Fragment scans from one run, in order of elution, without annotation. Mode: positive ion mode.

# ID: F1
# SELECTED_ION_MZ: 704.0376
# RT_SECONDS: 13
idx	mz	Abundance
1	644.014	100
2	645.010	22
$$$$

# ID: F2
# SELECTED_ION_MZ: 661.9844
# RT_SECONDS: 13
idx	mz	Abundance
1	158.966	16
2	226.934	14
3	226.952	17
4	418.880	21
5	454.840	14
6	460.875	28
7	522.841	15
8	622.024	29
9	659.854	13
10	659.989	100
$$$$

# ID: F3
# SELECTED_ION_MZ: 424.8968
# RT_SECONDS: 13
idx	mz	Abundance
1	90.978	20
2	188.939	8
3	220.936	56
4	221.934	10
5	224.920	10
6	255.971	9
7	288.924	100
8	362.932	14
9	376.846	17
10	376.877	11
$$$$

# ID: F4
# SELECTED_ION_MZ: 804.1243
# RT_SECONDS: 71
idx	mz	Abundance
1	183.100	44
2	186.077	10
3	464.889	14
4	559.888	10
5	644.010	100
6	648.678	9
7	687.887	11
8	712.804	10
9	748.029	10
10	794.711	10
$$$$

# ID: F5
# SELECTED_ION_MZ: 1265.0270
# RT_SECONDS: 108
idx	mz	Abundance
1	643.951	10
2	644.008	100
3	645.018	27
4	646.009	11
5	747.467	8
6	792.709	6
7	858.702	5
8	881.103	7
9	1030.117	7
10	1202.469	5
$$$$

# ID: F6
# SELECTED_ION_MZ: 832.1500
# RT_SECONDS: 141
idx	mz	Abundance
1	175.034	11
2	211.089	15
3	211.134	100
4	212.137	11
5	284.988	10
6	632.814	9
7	644.020	32
8	645.009	19
9	671.041	12
10	725.712	11
$$$$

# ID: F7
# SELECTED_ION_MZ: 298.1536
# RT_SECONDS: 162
idx	mz	Abundance
1	136.079	25
2	150.093	22
3	190.118	22
4	215.135	20
5	243.132	49
6	266.059	20
7	268.106	63
8	270.129	21
9	283.134	46
10	286.148	100
$$$$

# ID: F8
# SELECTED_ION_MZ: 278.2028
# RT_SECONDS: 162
idx	mz	Abundance
1	80.947	82
2	90.974	75
3	149.025	89
4	161.017	61
5	182.049	98
6	199.112	77
7	200.848	70
8	236.997	93
9	256.902	64
10	268.895	100
$$$$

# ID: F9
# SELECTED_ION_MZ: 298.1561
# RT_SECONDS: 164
idx	mz	Abundance
1	150.093	11
2	163.100	12
3	215.142	14
4	241.117	22
5	243.133	13
6	271.077	11
7	271.130	14
8	283.131	12
9	286.151	28
10	298.158	100
$$$$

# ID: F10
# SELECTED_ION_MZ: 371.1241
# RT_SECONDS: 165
idx	mz	Abundance
1	173.083	9
2	190.085	77
3	204.029	32
4	220.042	39
5	221.033	100
6	239.041	9
7	288.991	9
8	302.903	8
9	353.113	11
10	371.123	67
$$$$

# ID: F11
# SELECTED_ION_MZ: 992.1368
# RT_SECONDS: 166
idx	mz	Abundance
1	190.085	12
2	221.030	6
3	353.107	5
4	368.103	4
5	371.123	100
6	372.130	11
7	373.121	9
$$$$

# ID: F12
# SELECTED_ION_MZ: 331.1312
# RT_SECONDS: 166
idx	mz	Abundance
1	150.093	6
2	152.088	4
3	153.094	2
4	182.065	4
5	230.135	3
6	273.156	3
7	283.126	3
8	298.155	2
9	316.107	2
10	331.132	100
$$$$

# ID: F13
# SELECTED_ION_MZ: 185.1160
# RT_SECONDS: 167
idx	mz	Abundance
1	127.095	5
2	144.992	5
3	151.111	3
4	163.006	5
5	163.115	18
6	165.037	3
7	181.014	3
8	181.126	9
9	183.044	3
10	185.116	100
$$$$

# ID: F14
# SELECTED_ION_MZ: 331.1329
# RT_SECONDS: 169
idx	mz	Abundance
1	144.995	2
2	204.889	2
3	242.097	2
4	248.999	3
5	258.132	2
6	272.148	4
7	283.125	11
8	298.147	3
9	316.105	3
10	331.132	100
$$$$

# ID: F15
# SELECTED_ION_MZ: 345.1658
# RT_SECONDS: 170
idx	mz	Abundance
1	93.056	15
2	151.096	21
3	177.035	12
4	180.049	11
5	198.068	9
6	210.119	10
7	221.820	13
8	240.036	13
9	343.144	11
10	345.167	100
$$$$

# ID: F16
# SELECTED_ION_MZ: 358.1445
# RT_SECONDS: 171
idx	mz	Abundance
1	152.093	24
2	163.007	9
3	165.095	14
4	271.166	8
5	285.142	29
6	298.150	9
7	300.163	25
8	314.935	8
9	337.956	11
10	358.141	100
$$$$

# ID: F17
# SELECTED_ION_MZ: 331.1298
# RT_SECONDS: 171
idx	mz	Abundance
1	120.086	5
2	134.057	4
3	186.122	5
4	272.145	3
5	283.124	11
6	301.081	3
7	314.277	3
8	316.123	4
9	329.153	5
10	331.132	100
$$$$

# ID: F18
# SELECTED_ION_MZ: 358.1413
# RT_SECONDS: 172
idx	mz	Abundance
1	152.090	19
2	174.945	15
3	208.092	10
4	257.142	9
5	284.128	13
6	285.148	35
7	299.158	13
8	300.165	60
9	301.170	18
10	358.141	100
$$$$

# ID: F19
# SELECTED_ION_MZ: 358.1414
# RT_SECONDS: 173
idx	mz	Abundance
1	83.083	11
2	152.090	24
3	165.097	17
4	284.132	7
5	285.147	21
6	286.139	17
7	299.162	9
8	300.168	33
9	332.134	7
10	358.144	100
$$$$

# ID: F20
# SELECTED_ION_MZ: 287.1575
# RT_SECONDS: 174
idx	mz	Abundance
1	165.994	4
2	229.085	7
3	239.085	3
4	248.954	4
5	251.958	5
6	254.124	4
7	263.921	3
8	266.914	4
9	272.135	16
10	287.159	100
$$$$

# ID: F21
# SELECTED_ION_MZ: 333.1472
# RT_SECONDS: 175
idx	mz	Abundance
1	149.057	6
2	150.091	12
3	152.089	28
4	182.064	12
5	214.920	5
6	249.060	5
7	299.166	7
8	331.131	39
9	331.209	9
10	333.148	100
$$$$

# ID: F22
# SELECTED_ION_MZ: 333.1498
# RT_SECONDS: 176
idx	mz	Abundance
1	137.079	8
2	150.095	7
3	151.096	8
4	182.063	38
5	204.884	13
6	254.929	8
7	300.160	8
8	331.128	72
9	331.211	46
10	333.150	100
$$$$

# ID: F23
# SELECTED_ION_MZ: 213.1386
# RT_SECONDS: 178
idx	mz	Abundance
1	117.998	71
2	127.034	69
3	169.130	76
4	176.868	100
5	177.165	47
6	179.100	73
7	185.013	45
8	195.114	69
9	195.134	92
$$$$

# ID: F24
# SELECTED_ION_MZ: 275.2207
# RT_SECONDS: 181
idx	mz	Abundance
1	147.080	5
2	159.083	1
3	171.079	1
4	173.098	1
5	198.105	1
6	213.127	5
7	215.144	11
8	241.162	1
9	252.177	1
10	275.221	100
$$$$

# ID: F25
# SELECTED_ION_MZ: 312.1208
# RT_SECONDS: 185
idx	mz	Abundance
1	80.950	20
2	150.968	11
3	208.112	13
4	219.099	9
5	230.068	12
6	242.069	12
7	273.063	12
8	277.144	10
9	302.930	15
10	312.119	100
$$$$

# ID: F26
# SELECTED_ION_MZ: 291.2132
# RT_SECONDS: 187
idx	mz	Abundance
1	166.942	8
2	171.016	8
3	189.000	10
4	200.097	12
5	206.924	8
6	230.991	8
7	240.956	13
8	246.928	10
9	250.100	12
10	291.214	100
$$$$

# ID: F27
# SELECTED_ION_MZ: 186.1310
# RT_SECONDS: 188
idx	mz	Abundance
1	116.972	10
2	121.067	9
3	127.095	43
4	139.081	12
5	145.104	18
6	146.100	15
7	163.116	100
8	164.122	10
9	181.126	15
10	186.133	25
$$$$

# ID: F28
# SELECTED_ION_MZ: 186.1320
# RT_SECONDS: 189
idx	mz	Abundance
1	127.093	19
2	140.999	4
3	144.995	5
4	145.105	23
5	163.008	6
6	163.115	100
7	164.118	8
8	181.013	5
9	181.127	21
10	186.131	20
$$$$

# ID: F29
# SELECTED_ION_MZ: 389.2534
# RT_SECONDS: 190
idx	mz	Abundance
1	123.079	11
2	144.994	7
3	180.972	7
4	202.950	9
5	222.903	7
6	227.105	8
7	280.002	10
8	288.968	12
9	328.114	10
10	389.252	100
$$$$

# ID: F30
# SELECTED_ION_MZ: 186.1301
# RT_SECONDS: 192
idx	mz	Abundance
1	84.955	10
2	99.059	8
3	107.051	8
4	127.095	35
5	145.104	18
6	163.116	100
7	164.119	10
8	165.116	8
9	181.127	19
10	186.131	18
$$$$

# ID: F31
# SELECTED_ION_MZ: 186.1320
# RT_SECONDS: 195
idx	mz	Abundance
1	75.026	9
2	77.005	18
3	79.019	7
4	108.991	12
5	127.094	33
6	145.104	54
7	163.115	100
8	164.117	20
9	181.126	22
10	186.130	8
$$$$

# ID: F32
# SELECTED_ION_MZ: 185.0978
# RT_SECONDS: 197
idx	mz	Abundance
1	84.959	7
2	114.962	13
3	115.956	12
4	127.093	29
5	143.088	9
6	145.102	22
7	161.974	12
8	163.000	11
9	163.117	100
10	181.127	12
$$$$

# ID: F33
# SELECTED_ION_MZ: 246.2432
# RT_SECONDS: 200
idx	mz	Abundance
1	83.021	8
2	122.988	4
3	176.005	4
4	180.976	4
5	184.931	4
6	189.048	4
7	201.996	3
8	208.013	3
9	243.104	7
10	246.245	100
$$$$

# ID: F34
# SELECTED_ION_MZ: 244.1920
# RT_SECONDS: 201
idx	mz	Abundance
1	137.131	5
2	163.147	8
3	180.174	5
4	191.144	7
5	199.197	7
6	200.192	6
7	208.174	6
8	218.915	6
9	226.182	100
10	227.188	11
$$$$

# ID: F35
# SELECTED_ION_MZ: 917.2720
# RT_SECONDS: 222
idx	mz	Abundance
1	150.928	6
2	226.955	5
3	296.254	100
4	297.256	28
5	547.029	6
6	583.138	6
7	614.991	7
8	644.013	12
9	734.748	7
10	760.229	6
$$$$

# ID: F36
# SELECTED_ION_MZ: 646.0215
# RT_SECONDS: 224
idx	mz	Abundance
1	195.063	7
2	285.887	6
3	472.172	6
4	474.976	6
5	488.827	6
6	524.714	6
7	530.771	6
8	542.791	13
9	586.900	7
10	644.012	100
$$$$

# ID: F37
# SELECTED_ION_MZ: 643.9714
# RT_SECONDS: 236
idx	mz	Abundance
1	360.002	75
2	420.709	100
3	425.166	88
4	478.729	75
5	480.868	60
6	564.587	67
7	576.967	56
8	622.938	92
9	623.542	73
10	641.321	71
$$$$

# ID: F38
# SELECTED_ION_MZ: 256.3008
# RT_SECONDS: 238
idx	mz	Abundance
1	102.027	6
2	172.209	9
3	177.030	16
4	194.998	5
5	196.037	8
6	213.005	10
7	230.976	13
8	254.101	19
9	256.302	100
$$$$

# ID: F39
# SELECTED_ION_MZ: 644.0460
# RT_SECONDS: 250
idx	mz	Abundance
1	80.945	55
2	226.949	61
3	288.926	55
4	378.904	69
5	388.853	55
6	416.778	59
7	511.069	100
8	524.776	86
9	545.795	59
10	642.326	98
$$$$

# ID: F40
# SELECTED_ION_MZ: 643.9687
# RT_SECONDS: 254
idx	mz	Abundance
1	80.948	44
2	194.991	37
3	338.923	37
4	488.812	43
5	496.690	35
6	496.748	44
7	541.122	37
8	625.445	40
9	641.341	100
10	642.340	40
$$$$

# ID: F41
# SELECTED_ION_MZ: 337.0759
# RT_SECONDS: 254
idx	mz	Abundance
1	197.151	3
2	197.951	4
3	247.119	5
4	264.073	5
5	293.936	3
6	300.902	4
7	301.154	6
8	334.291	4
9	335.215	11
10	337.076	100
$$$$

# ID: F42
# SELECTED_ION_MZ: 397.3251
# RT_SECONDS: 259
idx	mz	Abundance
1	150.985	8
2	292.905	8
3	296.294	9
4	315.984	14
5	336.862	8
6	379.167	8
7	379.314	55
8	380.312	13
9	395.199	13
10	397.325	100
$$$$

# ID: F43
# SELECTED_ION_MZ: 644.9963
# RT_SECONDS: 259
idx	mz	Abundance
1	228.889	77
2	352.840	72
3	414.119	74
4	425.020	100
5	443.171	72
6	494.825	74
7	566.481	81
8	605.881	70
9	623.018	74
10	641.322	100
$$$$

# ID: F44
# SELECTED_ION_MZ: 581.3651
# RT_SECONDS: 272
idx	mz	Abundance
1	224.899	10
2	262.930	12
3	418.987	12
4	432.765	9
5	452.840	9
6	494.653	10
7	495.886	9
8	505.466	11
9	540.217	11
10	581.364	100
$$$$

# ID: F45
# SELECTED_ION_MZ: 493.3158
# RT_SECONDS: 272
idx	mz	Abundance
1	133.986	10
2	205.957	10
3	252.880	8
4	288.807	7
5	411.141	10
6	454.983	8
7	460.814	8
8	472.238	12
9	477.289	10
10	493.318	100
$$$$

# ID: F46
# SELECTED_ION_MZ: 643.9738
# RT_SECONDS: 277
idx	mz	Abundance
1	288.953	75
2	426.776	70
3	463.915	88
4	476.668	85
5	498.119	88
6	509.158	78
7	544.022	75
8	583.348	100
9	641.412	75
10	642.319	83
$$$$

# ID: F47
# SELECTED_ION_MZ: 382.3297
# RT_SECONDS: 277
idx	mz	Abundance
1	80.947	63
2	127.034	100
3	135.005	48
4	188.909	35
5	212.848	52
6	281.915	83
7	314.215	50
8	347.291	57
9	363.323	85
10	365.309	80
$$$$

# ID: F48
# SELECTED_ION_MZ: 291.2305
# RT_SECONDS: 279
idx	mz	Abundance
1	90.976	10
2	125.095	9
3	153.004	8
4	180.877	8
5	241.974	8
6	291.230	100
$$$$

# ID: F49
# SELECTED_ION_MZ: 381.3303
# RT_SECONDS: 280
idx	mz	Abundance
1	82.947	8
2	145.048	8
3	191.138	5
4	206.892	6
5	280.855	6
6	290.007	13
7	297.299	9
8	297.955	5
9	365.297	5
10	381.329	100
$$$$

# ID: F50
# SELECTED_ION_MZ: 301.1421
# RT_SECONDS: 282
idx	mz	Abundance
1	84.088	4
2	90.975	8
3	112.965	9
4	121.102	5
5	245.090	4
6	246.082	6
7	276.261	7
8	299.189	10
9	301.145	100
$$$$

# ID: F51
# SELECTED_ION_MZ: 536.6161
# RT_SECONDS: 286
idx	mz	Abundance
1	234.983	11
2	262.928	9
3	304.917	14
4	358.781	10
5	421.208	12
6	431.895	13
7	457.325	12
8	474.044	9
9	475.169	11
10	536.618	100
$$$$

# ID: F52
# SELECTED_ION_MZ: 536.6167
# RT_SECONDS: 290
idx	mz	Abundance
1	165.017	11
2	225.984	11
3	226.952	11
4	292.980	12
5	315.186	16
6	334.847	14
7	384.929	16
8	475.158	13
9	515.174	12
10	536.612	100
$$$$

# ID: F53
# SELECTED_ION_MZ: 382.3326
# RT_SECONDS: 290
idx	mz	Abundance
1	127.035	18
2	145.047	23
3	208.894	15
4	213.967	17
5	347.295	14
6	358.230	16
7	362.169	21
8	363.198	15
9	363.332	20
10	382.334	100
$$$$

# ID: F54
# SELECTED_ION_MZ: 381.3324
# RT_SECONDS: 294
idx	mz	Abundance
1	115.963	8
2	128.957	5
3	140.900	4
4	162.931	5
5	185.033	6
6	323.253	7
7	348.292	6
8	363.328	4
9	364.337	5
10	381.330	100
$$$$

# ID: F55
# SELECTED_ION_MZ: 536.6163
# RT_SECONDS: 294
idx	mz	Abundance
1	190.044	13
2	226.902	9
3	242.869	11
4	254.894	14
5	302.820	12
6	343.229	11
7	357.726	16
8	466.797	12
9	480.759	12
10	536.609	100
$$$$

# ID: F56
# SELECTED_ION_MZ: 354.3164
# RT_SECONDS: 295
idx	mz	Abundance
1	77.004	17
2	128.098	13
3	131.087	27
4	257.983	14
5	264.895	13
6	297.124	15
7	313.292	39
8	331.271	19
9	331.308	100
10	332.303	70
$$$$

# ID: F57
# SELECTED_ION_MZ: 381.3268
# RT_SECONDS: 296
idx	mz	Abundance
1	127.035	3
2	148.086	4
3	214.224	3
4	245.022	4
5	247.953	6
6	323.883	3
7	345.275	4
8	363.364	5
9	379.274	5
10	381.331	100
$$$$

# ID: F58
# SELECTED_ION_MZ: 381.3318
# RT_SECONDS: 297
idx	mz	Abundance
1	80.945	6
2	138.985	3
3	140.995	4
4	145.046	5
5	196.865	4
6	325.312	5
7	327.988	5
8	345.237	4
9	363.325	6
10	381.333	100
$$$$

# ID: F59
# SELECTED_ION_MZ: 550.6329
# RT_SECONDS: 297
idx	mz	Abundance
1	218.922	12
2	220.932	12
3	292.929	11
4	319.130	10
5	320.229	10
6	503.954	11
7	507.221	14
8	517.035	10
9	535.810	10
10	550.633	100
$$$$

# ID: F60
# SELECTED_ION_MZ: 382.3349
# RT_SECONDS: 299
idx	mz	Abundance
1	82.935	14
2	130.051	12
3	205.121	13
4	220.979	11
5	324.351	16
6	325.128	15
7	344.225	11
8	364.087	17
9	380.835	17
10	382.333	100
$$$$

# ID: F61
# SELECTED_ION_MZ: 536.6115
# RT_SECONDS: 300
idx	mz	Abundance
1	195.985	8
2	205.029	7
3	291.232	8
4	299.075	7
5	304.713	11
6	352.891	7
7	378.451	8
8	424.120	8
9	501.371	7
10	536.618	100
$$$$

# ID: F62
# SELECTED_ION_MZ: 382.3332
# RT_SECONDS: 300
idx	mz	Abundance
1	106.110	10
2	129.039	12
3	145.048	7
4	198.885	7
5	311.166	8
6	346.267	9
7	355.213	9
8	358.840	9
9	363.323	24
10	382.335	100
$$$$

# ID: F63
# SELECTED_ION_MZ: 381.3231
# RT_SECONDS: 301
idx	mz	Abundance
1	83.022	48
2	90.975	100
3	102.042	49
4	147.998	49
5	190.928	54
6	194.920	45
7	243.120	48
8	345.270	39
9	365.259	45
10	365.294	49
$$$$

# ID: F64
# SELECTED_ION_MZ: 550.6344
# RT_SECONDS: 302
idx	mz	Abundance
1	206.084	11
2	264.042	16
3	306.945	8
4	435.118	6
5	472.093	10
6	528.969	6
7	548.064	8
8	550.630	100
$$$$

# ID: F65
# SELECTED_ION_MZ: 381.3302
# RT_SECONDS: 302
idx	mz	Abundance
1	128.107	7
2	170.957	5
3	191.113	9
4	279.237	6
5	333.297	6
6	340.847	5
7	345.278	5
8	363.324	7
9	365.299	11
10	381.330	100
$$$$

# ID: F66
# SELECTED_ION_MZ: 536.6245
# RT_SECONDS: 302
idx	mz	Abundance
1	266.851	44
2	283.317	45
3	322.925	57
4	352.793	70
5	368.282	51
6	375.832	100
7	377.779	47
8	406.785	52
9	428.694	45
10	518.144	55
$$$$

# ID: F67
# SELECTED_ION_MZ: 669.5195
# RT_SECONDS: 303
idx	mz	Abundance
1	118.962	13
2	151.997	18
3	312.295	11
4	379.208	12
5	507.420	24
6	572.812	12
7	587.362	13
8	622.021	11
9	666.643	23
10	669.519	100
$$$$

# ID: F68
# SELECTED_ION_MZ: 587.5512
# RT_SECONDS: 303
idx	mz	Abundance
1	210.969	9
2	263.181	9
3	435.241	8
4	442.356	12
5	465.395	11
6	485.038	8
7	545.852	10
8	558.027	15
9	585.467	8
10	587.549	100
$$$$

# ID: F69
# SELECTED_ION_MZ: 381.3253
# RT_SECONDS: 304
idx	mz	Abundance
1	146.048	4
2	198.859	4
3	250.881	5
4	321.238	4
5	338.350	4
6	339.841	4
7	364.333	6
8	365.297	5
9	370.249	4
10	381.329	100
$$$$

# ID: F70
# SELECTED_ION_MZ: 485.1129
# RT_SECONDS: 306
idx	mz	Abundance
1	138.909	3
2	140.069	4
3	229.237	4
4	262.931	3
5	340.763	4
6	362.770	6
7	370.294	6
8	481.961	4
9	483.544	4
10	485.115	100
$$$$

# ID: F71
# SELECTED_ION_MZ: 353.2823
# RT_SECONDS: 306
idx	mz	Abundance
1	77.005	14
2	81.062	11
3	117.072	16
4	127.102	13
5	141.111	17
6	295.299	14
7	313.294	31
8	331.301	100
9	332.310	33
10	349.321	10
$$$$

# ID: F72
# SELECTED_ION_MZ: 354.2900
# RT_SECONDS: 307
idx	mz	Abundance
1	89.042	10
2	111.118	7
3	131.088	11
4	295.288	17
5	313.296	20
6	331.305	100
7	332.313	14
8	338.344	11
9	349.311	8
10	350.316	9
$$$$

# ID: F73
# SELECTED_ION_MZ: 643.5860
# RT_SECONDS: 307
idx	mz	Abundance
1	80.947	60
2	184.978	53
3	391.339	53
4	392.310	52
5	406.744	50
6	464.053	57
7	501.864	68
8	586.725	50
9	639.595	60
10	643.593	100
$$$$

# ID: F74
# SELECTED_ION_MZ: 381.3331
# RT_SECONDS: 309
idx	mz	Abundance
1	127.031	5
2	128.950	3
3	211.094	4
4	325.187	4
5	359.325	3
6	365.290	3
7	365.323	3
8	378.341	5
9	379.342	12
10	381.329	100
$$$$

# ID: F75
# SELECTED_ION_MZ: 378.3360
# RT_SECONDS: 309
idx	mz	Abundance
1	83.020	17
2	187.972	13
3	254.829	10
4	317.199	8
5	354.880	9
6	363.325	27
7	365.295	8
8	368.940	8
9	376.299	12
10	378.336	100
$$$$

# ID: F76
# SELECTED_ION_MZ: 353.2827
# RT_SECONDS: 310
idx	mz	Abundance
1	82.944	15
2	95.018	20
3	111.120	18
4	113.073	18
5	147.084	19
6	313.294	47
7	331.302	100
8	332.309	45
9	349.319	26
10	353.281	26
$$$$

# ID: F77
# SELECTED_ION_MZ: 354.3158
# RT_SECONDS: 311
idx	mz	Abundance
1	107.052	10
2	110.102	9
3	129.076	15
4	131.085	14
5	295.279	17
6	313.298	28
7	314.292	15
8	331.307	100
9	332.304	19
10	354.320	46
$$$$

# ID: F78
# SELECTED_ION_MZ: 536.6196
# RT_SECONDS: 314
idx	mz	Abundance
1	109.089	4
2	220.064	3
3	281.291	3
4	284.333	15
5	403.221	3
6	433.875	3
7	476.783	3
8	533.195	3
9	534.608	8
10	536.613	100
$$$$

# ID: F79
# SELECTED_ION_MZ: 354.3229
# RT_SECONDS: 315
idx	mz	Abundance
1	103.059	20
2	113.077	15
3	117.074	36
4	141.116	15
5	147.080	17
6	196.866	14
7	313.296	47
8	331.304	100
9	332.306	17
10	354.326	60
$$$$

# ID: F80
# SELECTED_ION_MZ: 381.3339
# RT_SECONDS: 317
idx	mz	Abundance
1	81.072	3
2	128.035	3
3	147.001	3
4	198.939	4
5	204.220	3
6	323.254	3
7	363.320	10
8	367.289	4
9	379.276	4
10	381.332	100
$$$$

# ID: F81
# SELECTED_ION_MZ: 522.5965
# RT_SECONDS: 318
idx	mz	Abundance
1	90.972	12
2	162.907	12
3	196.967	18
4	200.950	11
5	228.236	8
6	377.195	8
7	441.011	9
8	487.261	7
9	507.429	10
10	522.592	100
$$$$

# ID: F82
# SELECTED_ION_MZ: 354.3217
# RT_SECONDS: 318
idx	mz	Abundance
1	111.064	21
2	149.103	14
3	151.154	13
4	155.179	20
5	313.292	66
6	331.307	100
7	332.304	30
8	333.303	16
9	349.311	14
10	354.319	65
$$$$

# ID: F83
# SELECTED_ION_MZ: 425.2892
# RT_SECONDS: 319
idx	mz	Abundance
1	180.107	7
2	191.072	8
3	196.866	5
4	214.957	5
5	277.184	8
6	315.124	5
7	325.206	3
8	359.935	5
9	423.242	4
10	425.286	100
$$$$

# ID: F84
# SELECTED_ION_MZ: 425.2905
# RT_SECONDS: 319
idx	mz	Abundance
1	80.947	12
2	233.228	9
3	283.898	16
4	300.806	11
5	328.761	10
6	336.322	11
7	358.740	12
8	365.233	9
9	423.273	9
10	425.289	100
$$$$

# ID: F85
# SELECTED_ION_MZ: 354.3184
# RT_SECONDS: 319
idx	mz	Abundance
1	75.024	24
2	113.078	27
3	131.090	9
4	296.291	9
5	312.282	8
6	313.295	59
7	314.296	9
8	331.307	100
9	332.308	27
10	354.321	71
$$$$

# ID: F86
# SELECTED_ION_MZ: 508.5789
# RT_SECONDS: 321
idx	mz	Abundance
1	256.302	12
2	256.952	9
3	285.806	8
4	308.068	9
5	338.243	10
6	339.821	10
7	363.224	11
8	380.273	9
9	393.298	11
10	508.580	100
$$$$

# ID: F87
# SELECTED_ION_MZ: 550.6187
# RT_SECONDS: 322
idx	mz	Abundance
1	83.022	56
2	134.075	65
3	140.900	56
4	198.862	65
5	209.087	54
6	298.351	100
7	300.992	67
8	306.065	54
9	435.233	60
10	508.723	60
$$$$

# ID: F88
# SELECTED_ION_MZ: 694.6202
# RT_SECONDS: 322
idx	mz	Abundance
1	135.118	9
2	158.960	8
3	290.197	8
4	312.301	8
5	325.124	7
6	342.866	8
7	353.184	9
8	424.471	12
9	441.307	8
10	694.619	100
$$$$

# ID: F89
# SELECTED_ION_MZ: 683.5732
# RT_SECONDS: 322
idx	mz	Abundance
1	107.969	11
2	213.987	10
3	271.116	9
4	298.886	11
5	305.298	11
6	340.261	9
7	353.285	100
8	570.305	10
9	643.599	13
10	658.154	10
$$$$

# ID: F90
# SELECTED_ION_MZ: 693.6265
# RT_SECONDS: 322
idx	mz	Abundance
1	299.164	7
2	336.160	6
3	420.172	6
4	424.041	6
5	439.315	13
6	526.910	7
7	653.739	7
8	675.606	22
9	676.603	17
10	693.618	100
$$$$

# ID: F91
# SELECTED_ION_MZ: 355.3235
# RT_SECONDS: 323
idx	mz	Abundance
1	97.098	12
2	117.073	12
3	127.094	12
4	131.089	20
5	215.184	13
6	313.295	22
7	314.300	17
8	331.304	100
9	332.303	21
10	355.326	17
$$$$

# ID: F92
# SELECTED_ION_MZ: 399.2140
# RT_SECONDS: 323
idx	mz	Abundance
1	85.099	11
2	227.124	12
3	229.937	10
4	311.291	13
5	338.989	12
6	369.015	14
7	379.314	10
8	384.337	14
9	397.322	19
10	399.213	100
$$$$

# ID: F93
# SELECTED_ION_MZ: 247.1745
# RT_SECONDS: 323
idx	mz	Abundance
1	124.058	7
2	124.088	100
3	125.092	8
4	148.038	4
5	176.127	5
6	180.137	4
7	217.047	5
$$$$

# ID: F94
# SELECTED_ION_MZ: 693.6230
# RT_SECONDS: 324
idx	mz	Abundance
1	189.030	68
2	311.292	50
3	346.244	44
4	407.876	44
5	453.660	40
6	559.004	38
7	565.736	35
8	675.582	100
9	676.603	88
10	691.419	44
$$$$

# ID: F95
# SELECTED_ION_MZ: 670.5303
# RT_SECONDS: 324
idx	mz	Abundance
1	196.915	14
2	302.809	15
3	311.294	20
4	339.229	24
5	507.418	36
6	508.427	20
7	646.582	12
8	667.604	23
9	667.689	14
10	670.525	100
$$$$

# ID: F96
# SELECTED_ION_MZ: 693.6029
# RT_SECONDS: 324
idx	mz	Abundance
1	165.986	32
2	170.194	25
3	221.123	38
4	245.947	27
5	311.300	30
6	332.933	29
7	414.253	26
8	625.280	36
9	672.044	26
10	675.599	100
$$$$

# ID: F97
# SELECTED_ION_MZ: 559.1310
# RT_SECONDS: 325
idx	mz	Abundance
1	225.066	2
2	281.849	2
3	287.127	2
4	376.050	2
5	419.251	2
6	475.203	2
7	497.298	2
8	498.291	2
9	535.959	2
10	559.131	100
$$$$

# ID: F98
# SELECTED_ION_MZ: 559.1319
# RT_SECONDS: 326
idx	mz	Abundance
1	128.017	1
2	224.055	2
3	301.219	2
4	357.071	4
5	358.071	2
6	372.102	2
7	373.116	2
8	374.093	2
9	498.274	3
10	559.134	100
$$$$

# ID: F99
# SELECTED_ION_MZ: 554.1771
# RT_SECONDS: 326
idx	mz	Abundance
1	223.064	74
2	281.053	34
3	297.087	44
4	355.074	68
5	356.074	25
6	371.103	100
7	372.096	24
8	550.634	34
9	551.638	98
10	552.636	39
$$$$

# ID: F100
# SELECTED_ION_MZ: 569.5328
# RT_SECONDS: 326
idx	mz	Abundance
1	82.943	6
2	310.329	7
3	311.319	6
4	394.995	6
5	549.521	6
6	553.500	7
7	566.560	12
8	567.319	9
9	567.571	12
10	569.535	100
$$$$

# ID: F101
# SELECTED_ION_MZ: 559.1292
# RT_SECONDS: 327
idx	mz	Abundance
1	127.088	13
2	152.151	9
3	216.926	16
4	359.225	9
5	366.265	10
6	367.288	7
7	515.057	11
8	519.263	9
9	556.987	15
10	559.128	100
$$$$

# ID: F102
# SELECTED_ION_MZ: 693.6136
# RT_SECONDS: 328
idx	mz	Abundance
1	213.023	8
2	279.072	8
3	407.785	10
4	455.991	9
5	459.251	7
6	524.923	14
7	551.516	9
8	622.045	8
9	679.606	8
10	693.615	100
$$$$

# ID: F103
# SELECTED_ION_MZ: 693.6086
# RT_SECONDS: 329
idx	mz	Abundance
1	113.076	10
2	283.841	8
3	331.314	9
4	407.355	9
5	439.321	10
6	440.330	12
7	466.278	8
8	675.602	13
9	677.603	9
10	693.616	100
$$$$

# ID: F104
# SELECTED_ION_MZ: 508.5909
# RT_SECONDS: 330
idx	mz	Abundance
1	107.965	100
2	118.994	94
3	138.906	78
4	184.892	69
5	196.876	94
6	268.855	78
7	283.263	86
8	284.329	78
9	305.827	75
10	381.867	94
$$$$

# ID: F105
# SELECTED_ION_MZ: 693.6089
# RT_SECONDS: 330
idx	mz	Abundance
1	137.093	5
2	216.927	4
3	345.183	5
4	348.846	5
5	425.318	4
6	565.095	7
7	675.599	11
8	677.579	5
9	678.621	4
10	693.612	100
$$$$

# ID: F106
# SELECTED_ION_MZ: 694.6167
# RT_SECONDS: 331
idx	mz	Abundance
1	241.084	9
2	311.294	8
3	333.303	7
4	354.272	8
5	440.315	12
6	517.658	9
7	630.899	8
8	675.602	14
9	691.480	8
10	694.626	100
$$$$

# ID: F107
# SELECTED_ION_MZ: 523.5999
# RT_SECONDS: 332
idx	mz	Abundance
1	194.167	11
2	351.733	13
3	353.776	18
4	377.794	16
5	395.776	12
6	405.087	14
7	462.959	11
8	508.418	15
9	521.342	23
10	523.604	100
$$$$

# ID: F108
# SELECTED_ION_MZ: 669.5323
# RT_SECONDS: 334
idx	mz	Abundance
1	80.946	13
2	311.297	20
3	341.228	10
4	507.408	14
5	583.407	17
6	643.600	15
7	666.647	22
8	667.413	12
9	667.638	18
10	669.524	100
$$$$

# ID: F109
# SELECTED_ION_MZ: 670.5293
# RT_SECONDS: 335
idx	mz	Abundance
1	90.976	21
2	137.007	15
3	151.144	18
4	172.115	15
5	339.235	23
6	507.417	69
7	508.409	22
8	652.528	29
9	667.630	18
10	670.528	100
$$$$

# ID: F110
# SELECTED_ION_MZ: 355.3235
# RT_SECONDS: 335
idx	mz	Abundance
1	113.079	18
2	117.074	36
3	129.072	15
4	131.091	18
5	194.979	14
6	295.259	12
7	313.294	43
8	331.307	100
9	332.304	65
10	349.316	23
$$$$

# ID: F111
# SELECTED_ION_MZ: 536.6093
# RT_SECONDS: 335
idx	mz	Abundance
1	140.073	2
2	158.964	1
3	282.287	1
4	284.291	1
5	365.936	1
6	399.256	1
7	454.158	1
8	464.727	1
9	534.595	3
10	536.615	100
$$$$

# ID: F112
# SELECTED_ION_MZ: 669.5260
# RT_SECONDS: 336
idx	mz	Abundance
1	311.295	9
2	312.302	7
3	339.229	16
4	478.235	5
5	507.419	17
6	508.310	5
7	643.580	7
8	666.639	14
9	667.647	6
10	669.526	100
$$$$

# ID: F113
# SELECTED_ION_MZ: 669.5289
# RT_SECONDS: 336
idx	mz	Abundance
1	267.134	6
2	311.292	13
3	487.765	5
4	507.412	15
5	508.415	6
6	628.125	7
7	652.495	10
8	666.639	13
9	667.642	5
10	669.525	100
$$$$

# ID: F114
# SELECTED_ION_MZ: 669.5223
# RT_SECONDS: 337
idx	mz	Abundance
1	138.908	7
2	153.002	8
3	339.228	13
4	450.202	7
5	507.415	34
6	643.609	9
7	644.593	13
8	666.654	8
9	667.639	14
10	669.522	100
$$$$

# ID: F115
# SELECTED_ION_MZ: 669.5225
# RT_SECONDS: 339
idx	mz	Abundance
1	121.016	7
2	221.084	7
3	311.294	8
4	339.227	15
5	507.413	20
6	509.424	7
7	644.585	11
8	645.594	6
9	666.642	15
10	669.522	100
$$$$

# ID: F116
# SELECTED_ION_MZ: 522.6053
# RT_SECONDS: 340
idx	mz	Abundance
1	175.152	6
2	190.898	7
3	235.130	6
4	308.069	6
5	329.147	7
6	381.831	6
7	510.405	6
8	520.275	6
9	520.405	7
10	522.601	100
$$$$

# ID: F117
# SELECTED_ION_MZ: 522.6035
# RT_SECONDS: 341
idx	mz	Abundance
1	185.894	5
2	209.080	5
3	228.124	7
4	332.311	5
5	341.669	5
6	377.267	6
7	407.219	6
8	407.318	5
9	507.415	5
10	522.596	100
$$$$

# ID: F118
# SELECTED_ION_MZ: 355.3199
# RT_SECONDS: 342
idx	mz	Abundance
1	75.025	11
2	103.063	14
3	117.081	15
4	131.089	17
5	147.086	21
6	313.296	32
7	331.302	100
8	332.307	38
9	333.325	16
10	349.312	14
$$$$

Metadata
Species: Homo sapiens
Acquired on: maXis
Study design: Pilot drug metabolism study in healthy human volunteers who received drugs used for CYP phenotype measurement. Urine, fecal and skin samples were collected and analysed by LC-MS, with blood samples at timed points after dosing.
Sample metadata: run type: standard
Study: DrugMetabolism
Repository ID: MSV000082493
